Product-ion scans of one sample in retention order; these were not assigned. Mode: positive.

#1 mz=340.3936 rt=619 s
97.0688   9; 110.1035   10; 125.1372   12; 135.1196   14; 147.0813   6; 149.0915   12; 153.1307   8; 175.0608   6; 181.0500   7; 205.0963   7; 221.1442   7; 222.9926   7; 225.1350   6; 241.1033   7; 243.9265   10; 313.7091   8; 338.3372   12; 340.3919   100

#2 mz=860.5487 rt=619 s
77.8728   11; 132.1006   12; 200.9556   11; 286.1852   12; 348.2086   13; 383.2644   13; 420.2213   11; 477.2201   13; 682.5468   11; 688.6231   11; 717.4556   11; 770.9764   11; 799.5349   13; 800.5322   17; 804.5651   13; 857.5825   14; 858.5297   11; 860.5512   100

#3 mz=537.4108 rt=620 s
46.0467   9; 183.1748   10; 197.1080   10; 199.1506   9; 220.0728   11; 225.1354   10; 255.1543   15; 255.2569   10; 265.2685   9; 281.2966   13; 282.2769   19; 283.2897   16; 299.3067   9; 354.8126   12; 357.1400   12; 426.7942   19; 535.3148   16; 537.4089   100

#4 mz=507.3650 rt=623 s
90.9769   13; 95.0486   11; 95.0854   15; 109.1026   11; 117.0170   13; 151.1106   10; 155.1051   10; 232.0598   11; 352.8158   10; 375.2278   11; 376.3222   10; 393.2461   20; 394.2170   12; 395.2410   16; 395.8226   12; 396.2433   14; 505.2903   16; 507.3651   100

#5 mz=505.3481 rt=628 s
107.9698   11; 135.0018   11; 140.9580   9; 142.9356   11; 233.1177   12; 252.8835   11; 263.1615   10; 275.1227   14; 277.1840   13; 281.0951   11; 282.2841   13; 288.8073   9; 369.3402   13; 393.2328   25; 502.4311   21; 503.2808   100; 503.4018   21; 505.3476   24

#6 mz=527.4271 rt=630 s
107.9677   9; 113.0980   9; 133.1030   9; 161.0959   10; 184.8789   10; 237.0707   9; 271.0166   12; 308.0000   10; 311.2916   10; 359.1615   11; 435.3297   10; 513.4069   10; 515.1831   10; 525.3003   21; 525.3940   10; 525.4533   11; 525.5328   10; 527.4268   100

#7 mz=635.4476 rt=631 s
115.1130   12; 146.9077   13; 158.9608   16; 191.0266   15; 203.1252   24; 230.1600   18; 250.2662   16; 254.2811   14; 294.9367   13; 299.1575   13; 482.5299   13; 521.3098   19; 523.3218   36; 524.3277   15; 559.3416   14; 633.4310   96; 633.5030   13; 635.4483   100

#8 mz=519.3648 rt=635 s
124.0863   10; 167.0333   7; 177.1263   8; 191.9015   7; 225.2008   10; 237.1411   9; 265.7638   7; 271.1639   10; 276.0203   8; 351.1858   8; 407.2394   26; 407.2908   7; 408.2388   10; 419.2150   7; 516.3669   20; 517.3751   22; 517.4095   11; 519.3665   100

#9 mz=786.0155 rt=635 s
87.0448   14; 109.9472   10; 115.0753   10; 145.0929   9; 184.0730   100; 200.1204   10; 203.1308   16; 229.1406   20; 258.1571   18; 261.1682   10; 345.7495   10; 617.5859   10; 641.5877   10; 782.5583   14; 783.0285   19; 783.5270   11; 783.5617   19; 786.0113   51

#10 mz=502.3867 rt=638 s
122.8684   30; 124.0877   33; 147.9119   36; 199.1112   38; 217.0428   29; 218.1570   31; 229.1046   32; 241.7304   32; 245.1162   57; 278.1405   48; 372.2509   37; 390.2620   100; 391.2622   48; 399.2349   52; 443.4091   34; 447.3525   30; 458.2881   31; 502.3847   65

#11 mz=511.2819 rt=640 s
90.9787   14; 95.0970   16; 133.0877   14; 142.9404   100; 242.0334   14; 270.9611   12; 273.7989   12; 283.1732   13; 288.1827   13; 299.1958   13; 311.2952   13; 315.1545   13; 318.7927   17; 336.2790   12; 397.2744   16; 467.5593   13; 509.3575   50; 509.5450   13

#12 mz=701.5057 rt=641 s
98.9185   11; 106.0881   11; 111.0694   15; 116.0749   12; 226.9583   11; 235.1892   11; 262.9391   14; 346.7816   11; 376.1742   17; 426.2120   11; 472.2994   14; 567.4201   12; 698.4552   12; 698.5515   11; 698.9540   18; 699.4525   18; 699.9768   21; 701.5050   100

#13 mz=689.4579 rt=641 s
96.0589   16; 123.1209   14; 133.0664   14; 164.9191   17; 217.9369   14; 263.1261   16; 263.1551   15; 282.8388   14; 309.1291   27; 419.3983   14; 555.3815   22; 577.3298   16; 611.4215   15; 686.4376   23; 686.4819   25; 686.5353   13; 687.4510   21; 689.4563   100

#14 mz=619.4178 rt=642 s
164.9247   9; 166.9169   10; 199.9649   9; 227.1051   11; 237.1597   9; 264.2689   18; 293.1749   10; 403.3925   10; 449.4362   10; 451.0306   9; 481.7992   9; 507.2813   24; 507.2888   9; 507.3078   16; 616.5850   13; 616.6677   12; 617.3987   10; 619.4149   100

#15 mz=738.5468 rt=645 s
87.0468   11; 115.0766   10; 124.0890   9; 132.1004   9; 184.0723   12; 200.1206   9; 203.1791   9; 215.1490   9; 240.0611   8; 246.1481   9; 295.1451   10; 379.2039   9; 495.3166   10; 716.2835   10; 735.4477   23; 735.5027   21; 736.4694   16; 738.5461   100

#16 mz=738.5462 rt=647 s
117.0920   6; 164.9212   8; 164.9407   9; 189.1464   6; 203.1308   12; 258.1673   8; 355.2274   6; 409.2095   6; 482.3175   6; 519.8853   7; 669.4175   6; 711.2429   9; 719.4891   6; 727.4719   6; 735.4443   15; 736.4444   13; 736.5424   7; 738.5488   100

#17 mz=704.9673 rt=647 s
157.1207   67; 164.9334   18; 177.1203   19; 206.1707   16; 206.8963   18; 224.8754   18; 229.1342   31; 235.1682   18; 256.8977   16; 339.1680   17; 368.3279   17; 373.1659   19; 398.1902   19; 432.2776   20; 468.2851   19; 701.4999   100; 702.5024   46; 704.9684   49

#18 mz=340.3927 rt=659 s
121.1011   6; 133.1077   9; 135.0042   8; 147.0767   6; 157.1043   5; 216.9257   7; 217.8841   11; 219.8014   7; 230.1016   8; 253.1366   5; 256.1532   6; 284.3057   8; 296.3146   7; 320.3457   7; 340.3919   100

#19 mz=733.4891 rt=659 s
99.0837   100; 115.0769   65; 133.0915   68; 177.1264   77; 184.1095   73; 206.1443   84; 215.1683   68; 227.2279   63; 229.1558   70; 233.1785   61; 283.3372   65; 351.2567   63; 388.2538   71; 441.3270   63; 481.1928   62; 615.5673   64; 730.4873   66; 731.5194   76

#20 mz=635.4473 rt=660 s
177.0153   5; 272.0912   5; 284.8114   5; 381.1462   6; 409.1857   7; 440.3253   6; 510.5547   7; 511.5531   6; 521.3071   19; 522.3097   9; 523.3233   25; 523.3702   6; 524.3258   8; 577.3856   5; 633.4337   73; 633.5087   8; 633.6406   6; 635.4473   100

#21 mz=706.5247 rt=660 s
118.0925   16; 175.1233   19; 239.0645   17; 279.2398   16; 306.1323   17; 326.1591   20; 342.2619   17; 353.2191   17; 375.1970   20; 393.2797   17; 482.2719   28; 541.1160   16; 551.3198   24; 594.4002   48; 677.4406   17; 703.5126   43; 704.4539   25; 706.5248   100

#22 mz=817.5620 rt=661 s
115.0769   19; 145.0842   17; 258.1551   17; 283.1138   27; 300.1629   21; 320.1523   27; 372.2533   18; 638.6140   24; 639.6224   23; 656.6268   22; 657.6216   19; 756.5331   20; 814.5401   58; 815.0344   27; 815.4728   18; 815.5344   36; 816.0354   34; 817.5625   100

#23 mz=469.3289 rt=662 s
113.0008   42; 186.9142   34; 189.0183   31; 227.0839   37; 229.2037   37; 231.2456   56; 241.9095   35; 314.3291   34; 323.9883   37; 330.1754   48; 336.8148   33; 341.1922   44; 343.1521   44; 407.2660   31; 438.1377   41; 466.5387   47; 467.5367   80; 469.3311   100

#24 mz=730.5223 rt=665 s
117.0920   9; 158.9687   9; 184.0724   8; 227.0184   8; 235.1589   10; 242.0522   9; 276.0635   10; 324.1355   9; 375.0548   11; 486.4839   11; 525.3446   9; 565.4288   10; 618.4138   15; 686.4367   17; 707.4559   11; 727.4731   10; 728.5147   20; 730.5222   100

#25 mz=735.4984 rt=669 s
176.0695   20; 221.0802   13; 237.0743   16; 239.0902   58; 257.0970   18; 279.0852   13; 298.9858   12; 329.1431   10; 345.7382   11; 403.2841   12; 675.4523   11; 675.4999   11; 689.4382   11; 731.5178   20; 732.5330   12; 733.4841   69; 733.9980   13; 735.5009   100

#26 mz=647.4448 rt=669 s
190.1239   10; 211.0607   12; 226.1190   11; 245.1158   11; 264.2659   17; 286.1435   27; 287.1420   11; 304.1559   12; 322.1632   12; 388.2769   10; 423.1981   13; 462.2829   21; 481.2678   11; 490.3558   10; 535.3242   26; 536.3326   11; 644.5275   11; 647.4448   100

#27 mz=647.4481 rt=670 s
164.9181   6; 284.2950   6; 299.1513   7; 305.1509   8; 305.8654   6; 350.1668   15; 381.2586   6; 407.2224   8; 462.2836   7; 490.3501   9; 518.3474   12; 615.4814   8; 630.4871   20; 631.4990   11; 643.5989   7; 644.5298   8; 645.5438   7; 647.4503   100

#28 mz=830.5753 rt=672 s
117.0923   13; 146.9827   17; 184.0762   14; 200.1226   18; 203.1359   18; 236.9883   13; 242.8444   16; 332.1514   12; 351.2903   13; 453.3175   12; 470.5689   13; 561.0600   14; 579.2769   13; 598.3780   13; 771.5377   12; 773.5135   17; 828.5590   29; 830.5772   100

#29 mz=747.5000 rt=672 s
59.9647   29; 108.0856   32; 184.0696   45; 200.1195   39; 251.0924   31; 285.3451   30; 319.2651   40; 431.7415   34; 604.5320   37; 605.5479   35; 606.5462   42; 669.9490   31; 687.4944   29; 744.4714   33; 744.5287   47; 745.4209   29; 745.5526   47; 747.4966   100

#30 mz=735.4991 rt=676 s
184.0724   11; 185.0850   12; 193.0871   24; 221.0810   12; 239.0913   76; 239.1222   14; 240.0984   17; 257.1025   13; 258.1048   13; 278.2451   11; 308.1518   16; 556.4052   10; 624.3895   14; 731.5193   14; 731.5858   11; 733.4889   33; 733.5593   30; 735.5034   100

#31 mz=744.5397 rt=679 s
83.0865   8; 83.1028   10; 127.1513   9; 152.1536   9; 186.1273   9; 274.1810   10; 435.2185   8; 510.7628   9; 521.2886   12; 603.5354   29; 630.3910   10; 632.4175   8; 636.4116   8; 684.5098   22; 686.5417   9; 742.5268   43; 742.8297   9; 744.5379   100

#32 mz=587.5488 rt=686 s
73.0538   13; 117.0900   13; 158.9608   10; 202.0191   17; 216.9225   9; 220.0252   10; 259.9657   12; 313.2797   14; 314.7591   10; 334.2441   12; 459.3127   9; 475.3279   9; 520.9788   9; 547.3480   9; 576.8005   9; 581.4455   10; 585.4816   14; 587.5488   100

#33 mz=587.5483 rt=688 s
128.9571   12; 135.0801   9; 158.9607   11; 173.0909   12; 176.0667   12; 184.8885   9; 209.1584   9; 223.1319   10; 227.1196   10; 231.1758   9; 232.0652   10; 241.0504   11; 284.8107   12; 314.1172   11; 323.1618   9; 370.9266   9; 442.0571   9; 587.5463   100

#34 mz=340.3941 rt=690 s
128.1082   7; 255.9536   13; 268.9207   6; 296.2987   16; 299.3103   5; 329.8697   7; 340.3955   100

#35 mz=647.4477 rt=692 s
211.0573   21; 214.0926   12; 215.1497   11; 264.2699   11; 342.1670   12; 343.8348   11; 349.2746   13; 408.9941   12; 423.2061   12; 475.3053   36; 513.3047   12; 535.3504   17; 536.3307   13; 587.4284   37; 588.4336   20; 589.4484   11; 599.5468   12; 647.4471   100

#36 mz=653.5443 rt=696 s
192.1418   22; 207.0633   13; 216.9194   16; 225.0730   32; 226.9549   19; 234.1139   22; 237.1316   13; 262.1060   24; 264.1215   100; 265.1271   24; 280.1181   23; 282.1376   18; 357.1333   15; 446.1249   14; 543.5315   15; 544.3553   78; 545.3518   24; 546.3730   17

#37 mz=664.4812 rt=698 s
225.0748   49; 226.0808   24; 227.0899   23; 228.0936   18; 261.1723   14; 450.2158   12; 489.3202   27; 548.3831   15; 550.3422   16; 551.3668   19; 567.6140   13; 601.4435   47; 602.4520   21; 603.4489   18; 603.4847   21; 661.4620   100; 662.4651   61; 664.4804   31

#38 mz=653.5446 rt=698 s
79.9546   13; 189.0401   14; 192.1401   21; 210.1171   11; 216.8114   11; 225.0728   33; 236.1354   13; 246.1046   11; 264.1217   100; 265.1245   36; 265.2701   17; 282.1305   20; 318.9132   11; 434.2411   13; 544.3597   32; 546.3824   22; 588.5374   16; 611.0378   12

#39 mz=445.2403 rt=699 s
80.9494   15; 97.0981   19; 107.9697   17; 134.0219   15; 137.0558   15; 151.1104   15; 155.0058   21; 176.0696   15; 248.9850   17; 266.2856   14; 295.1872   25; 341.1925   31; 345.0104   19; 380.1955   15; 413.1884   15; 443.2537   15; 443.3406   20; 445.2419   100

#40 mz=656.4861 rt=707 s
87.0451   17; 147.1081   15; 218.9242   22; 251.0032   13; 264.1398   16; 269.8662   13; 282.1307   14; 283.1366   16; 337.9875   14; 355.9743   18; 369.0083   18; 432.2425   13; 544.3559   28; 546.3765   20; 572.9885   13; 573.7929   14; 641.6170   15; 656.4812   100

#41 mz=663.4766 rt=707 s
118.9755   12; 133.0596   11; 176.0699   18; 207.0685   11; 216.9346   11; 226.0759   13; 243.0831   11; 246.1579   11; 364.2430   11; 373.1400   11; 491.5390   16; 492.1959   12; 496.2661   14; 598.2518   11; 605.2248   11; 625.5557   11; 661.4726   46; 663.4828   100

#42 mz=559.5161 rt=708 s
123.1176   20; 124.0922   14; 162.9964   16; 220.9583   17; 222.0234   20; 282.2798   18; 292.2432   14; 302.1086   20; 305.1672   17; 316.0518   16; 365.1692   14; 388.1366   16; 395.3088   15; 449.2901   14; 498.0567   15; 514.4620   16; 515.3199   23; 559.5170   100

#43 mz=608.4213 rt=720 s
153.1310   11; 164.9208   13; 222.0798   10; 242.0554   9; 242.2781   9; 259.0891   11; 295.1390   11; 308.3181   12; 336.3634   9; 448.7711   14; 488.3010   9; 497.3874   11; 567.0280   9; 582.3627   14; 605.3876   16; 605.4257   9; 606.4181   10; 608.4214   100

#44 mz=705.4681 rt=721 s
87.0456   54; 117.0924   100; 118.1034   56; 124.0917   72; 200.1196   56; 203.1456   58; 229.1425   52; 292.2264   47; 294.9478   64; 306.2031   61; 310.9205   53; 316.2075   65; 385.2286   61; 409.7660   53; 576.4821   48; 586.4420   66; 703.3334   53; 705.4687   49

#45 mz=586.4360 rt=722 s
89.0606   9; 99.0826   10; 140.0720   10; 158.9634   10; 160.0328   10; 162.0534   10; 181.9578   9; 189.1685   11; 243.1416   9; 253.1047   9; 362.1867   10; 418.2524   23; 418.3198   9; 419.2537   22; 474.3143   100; 475.3207   11; 530.3707   11; 542.9713   9

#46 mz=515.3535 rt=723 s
197.0860   16; 199.0692   20; 304.9067   14; 324.1569   16; 335.1610   13; 342.0340   17; 343.1820   17; 359.2108   17; 385.0878   14; 418.3895   19; 427.8019   14; 448.2108   22; 469.3182   16; 471.3713   16; 471.7987   16; 474.3410   15; 513.3759   16; 515.3504   100

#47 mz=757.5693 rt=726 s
90.9825   15; 117.0922   12; 148.9850   14; 184.0732   45; 204.1409   12; 254.8217   11; 277.1674   11; 281.0929   14; 284.0502   10; 323.2982   12; 405.2548   13; 457.3510   11; 515.3660   15; 517.8937   13; 543.4116   11; 592.3920   11; 631.2456   11; 757.5658   100

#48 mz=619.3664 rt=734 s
90.9770   12; 124.0834   15; 149.9011   17; 152.0774   13; 175.1479   12; 177.0710   12; 255.0633   13; 286.3164   16; 361.1764   11; 438.2341   13; 455.1837   15; 479.0327   13; 496.3280   15; 514.9761   12; 553.5658   17; 616.5989   19; 617.5860   17; 619.3634   100

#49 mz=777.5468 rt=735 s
87.0425   14; 146.9821   16; 158.9611   14; 222.1211   12; 249.0701   14; 267.0814   14; 273.1876   12; 282.0139   21; 285.0908   17; 300.9626   12; 367.8483   11; 397.2200   12; 500.0906   13; 506.3692   13; 717.5135   14; 765.5053   16; 775.5304   23; 777.5481   100

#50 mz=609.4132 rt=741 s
70.0943   12; 109.1423   13; 125.1064   11; 157.1295   11; 200.9593   14; 268.3078   12; 284.2686   13; 284.9628   11; 294.1087   13; 330.1256   14; 336.9580   12; 349.8281   15; 372.9753   11; 404.9740   15; 444.8342   12; 565.5554   14; 607.5278   26; 609.4146   100

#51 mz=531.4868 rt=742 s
158.9644   21; 170.9614   13; 208.9435   12; 226.9515   15; 228.0469   11; 230.9888   11; 235.1528   14; 319.2617   12; 336.8264   13; 343.1343   11; 347.1301   12; 369.1573   15; 373.1593   12; 406.9338   11; 460.3366   12; 529.3663   13; 529.4120   15; 531.4907   100

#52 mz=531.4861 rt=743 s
130.1655   19; 133.0869   13; 140.9013   14; 158.9671   18; 163.0063   13; 176.0670   11; 177.0707   11; 193.2061   12; 196.8260   13; 213.0200   14; 245.0828   13; 314.8227   11; 443.1743   12; 451.4566   13; 457.4232   13; 529.4456   12; 529.5164   12; 531.4815   100

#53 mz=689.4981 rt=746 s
89.0628   13; 140.9608   13; 216.9265   13; 242.2939   12; 298.8666   12; 321.1760   12; 331.1777   12; 387.1549   12; 449.2459   18; 456.9486   13; 465.2461   19; 466.2590   21; 558.4369   14; 577.3686   37; 626.0242   12; 686.4493   18; 686.7559   13; 689.4965   100

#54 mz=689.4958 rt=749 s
87.0481   11; 101.0693   9; 101.0973   11; 157.1244   9; 158.9650   11; 238.8741   10; 278.8714   10; 371.2518   11; 429.2340   12; 465.2715   10; 497.1743   9; 577.3654   25; 640.3085   9; 651.5190   11; 686.4468   17; 686.5867   10; 687.5715   10; 689.4940   100

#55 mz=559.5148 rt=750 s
90.9791   13; 135.0018   11; 158.9634   11; 162.0560   16; 162.9962   12; 174.0156   12; 218.9261   13; 237.1196   14; 275.1688   12; 279.1067   12; 286.9454   13; 359.3648   14; 511.4359   13; 515.3259   22; 518.9900   14; 555.5171   11; 557.4908   14; 559.5156   100

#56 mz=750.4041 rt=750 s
132.9907   15; 189.0647   13; 190.9114   13; 214.1530   20; 231.2003   19; 261.0759   15; 276.8464   14; 310.3173   13; 317.1691   14; 325.2383   16; 611.5637   13; 709.3796   100; 709.5251   20; 710.3811   59; 711.3777   42; 712.3922   19; 741.5193   18; 748.4244   14

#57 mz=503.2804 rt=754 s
90.9784   24; 96.9216   32; 135.0036   19; 158.9679   13; 173.0201   16; 250.9832   14; 273.8768   14; 274.1433   13; 311.0802   17; 371.1902   13; 399.2295   25; 411.2688   14; 437.2049   13; 457.2713   13; 458.2666   18; 501.3011   17; 501.3840   30; 503.2816   100

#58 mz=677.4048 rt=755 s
90.9790   17; 216.9181   23; 228.9202   15; 250.1399   15; 309.0500   17; 311.2835   13; 316.8708   16; 331.2408   13; 359.1791   14; 371.1585   21; 373.1653   15; 417.3028   14; 477.0878   14; 501.4629   20; 540.9844   14; 551.3278   15; 564.3585   16; 677.4061   100

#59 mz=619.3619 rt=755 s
90.9765   22; 95.0889   19; 155.9597   13; 162.0479   17; 162.9932   17; 174.9735   15; 197.0793   14; 206.9817   15; 225.1135   15; 258.9468   13; 278.0044   17; 285.0653   14; 287.1533   16; 352.9973   13; 424.7712   14; 515.3167   14; 616.4531   13; 619.3616   100

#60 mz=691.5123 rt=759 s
148.9585   3; 177.1241   3; 226.9464   5; 345.1591   3; 396.0842   4; 407.1347   4; 412.9229   3; 467.2658   4; 517.5376   4; 541.0151   3; 577.3820   6; 578.3790   3; 579.3821   9; 580.3928   8; 581.4077   5; 622.5587   4; 689.4958   34; 691.5129   100

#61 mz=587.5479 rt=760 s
141.0716   17; 158.9663   30; 164.9234   15; 207.7700   14; 216.9286   24; 226.9467   19; 227.0066   19; 231.9753   14; 244.9713   15; 282.8058   14; 314.0444   16; 383.0079   19; 455.1779   19; 566.3702   17; 576.4377   27; 585.3889   18; 585.5460   19; 587.5470   100

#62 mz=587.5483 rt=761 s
79.0914   14; 87.0463   13; 90.9793   30; 184.0287   12; 216.9274   16; 232.9540   13; 246.9820   12; 255.9912   11; 259.1431   11; 337.1694   14; 386.1458   12; 403.9119   13; 406.0481   11; 423.8109   14; 559.9637   11; 576.4385   13; 585.5357   18; 587.5507   100

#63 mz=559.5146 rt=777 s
216.9282   15; 231.1034   13; 242.2743   12; 242.9462   16; 297.9862   12; 305.9934   16; 333.2706   12; 335.2986   12; 351.2188   12; 355.1900   12; 356.9342   11; 387.3097   11; 421.0398   12; 501.3794   13; 545.5075   12; 557.4400   22; 557.5940   12; 559.5167   100

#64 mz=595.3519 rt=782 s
80.9472   13; 82.9485   17; 176.0720   10; 204.0781   17; 226.9758   15; 358.0390   10; 417.4943   11; 457.3459   11; 533.3098   11; 537.3342   10; 537.3919   100; 538.2331   10; 538.4042   22; 538.4914   14; 553.2556   11; 561.5483   12; 578.6440   11; 593.8482   14

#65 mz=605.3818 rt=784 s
87.0487   17; 117.0900   9; 123.1152   11; 158.8531   7; 184.9896   11; 210.9101   8; 299.2058   10; 357.0621   8; 369.1985   9; 457.2827   12; 494.3362   14; 537.3945   100; 538.3939   51; 539.3968   22; 540.3945   10; 543.5271   9; 568.2769   13; 603.4041   53

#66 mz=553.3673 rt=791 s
87.0443   8; 90.9789   9; 141.1610   7; 158.9672   11; 163.1510   9; 180.9456   9; 213.0461   8; 216.9606   8; 226.9491   10; 313.1776   8; 315.1771   7; 386.1841   10; 415.2680   7; 499.2499   7; 550.6248   100; 550.9209   9; 551.3596   11; 551.6351   52

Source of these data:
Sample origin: Mus musculus
Mass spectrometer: maXis
Preparation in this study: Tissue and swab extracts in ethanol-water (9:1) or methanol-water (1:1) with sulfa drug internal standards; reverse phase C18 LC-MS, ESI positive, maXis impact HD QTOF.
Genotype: germ free
Extract: methanol-water (1:1)
Sex: female
Method: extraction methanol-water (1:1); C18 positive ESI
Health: healthy
Dataset: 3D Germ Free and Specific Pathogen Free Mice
